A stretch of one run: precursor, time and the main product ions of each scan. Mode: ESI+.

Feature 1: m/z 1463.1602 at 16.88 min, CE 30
{"ions": [[592.575, 160], [591.571, 1000], [544.534, 42], [434.956, 42], [339.292, 67], [325.275, 59], [308.297, 60], [305.290, 38], [184.074, 231], [173.147, 42]]}

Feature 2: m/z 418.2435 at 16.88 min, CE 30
{"ions": [[239.669, 366], [97.425, 377], [88.112, 1000], [65.594, 344], [59.060, 598], [51.666, 415]]}

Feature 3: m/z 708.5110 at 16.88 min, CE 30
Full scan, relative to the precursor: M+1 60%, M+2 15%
{"ions": [[663.458, 330], [607.391, 787], [551.329, 1000], [495.266, 877], [327.847, 103]]}

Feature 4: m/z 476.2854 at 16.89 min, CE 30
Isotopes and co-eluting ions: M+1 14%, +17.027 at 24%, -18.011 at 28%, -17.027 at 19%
{"ions": [[451.857, 468], [411.423, 519], [107.049, 600], [93.900, 462], [88.112, 1000], [59.060, 732]]}

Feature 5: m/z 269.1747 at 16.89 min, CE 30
{"ions": [[208.398, 1000], [208.374, 988], [156.802, 854], [103.431, 700], [89.005, 973]]}

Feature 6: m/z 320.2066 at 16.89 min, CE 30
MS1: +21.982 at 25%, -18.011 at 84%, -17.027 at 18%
{"ions": [[242.325, 870], [118.616, 911], [102.342, 1000], [101.036, 969], [54.314, 929]]}

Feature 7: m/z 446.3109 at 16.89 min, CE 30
{"ions": [[324.549, 329], [88.112, 1000], [59.060, 430], [52.868, 265]]}

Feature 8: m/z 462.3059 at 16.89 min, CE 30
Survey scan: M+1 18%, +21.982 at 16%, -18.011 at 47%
{"ions": [[137.160, 440], [112.920, 436], [102.128, 566], [88.112, 1000], [80.014, 384], [59.060, 379]]}

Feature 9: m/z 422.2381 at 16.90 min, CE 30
{"ions": [[184.758, 877], [142.714, 1000], [101.229, 789], [88.112, 762], [76.980, 795], [66.430, 671], [58.056, 712]]}

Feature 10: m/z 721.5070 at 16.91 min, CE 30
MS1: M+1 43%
{"ions": [[694.947, 574], [478.980, 646], [184.074, 1000]]}

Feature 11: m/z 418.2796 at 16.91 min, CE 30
{"ions": [[174.114, 260], [164.812, 271], [88.112, 1000], [59.060, 519]]}

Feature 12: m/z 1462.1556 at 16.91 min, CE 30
{"ions": [[1189.294, 274], [616.645, 240], [591.571, 1000], [202.110, 212], [184.074, 956]]}

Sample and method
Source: Caenorhabditis elegans
Mass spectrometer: Thermo Orbitrap ID-X Tribrid
Sample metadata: time: day 1 adult; genotype: osm-8(dr170) ptr-23(dr180) double mutant; material: whole worms (day 1 adults); medium: NGM plates with OP50, 51 mM NaCl; method: positive mode lipidomics, C18; sample source: C.Elegans tissue
Title: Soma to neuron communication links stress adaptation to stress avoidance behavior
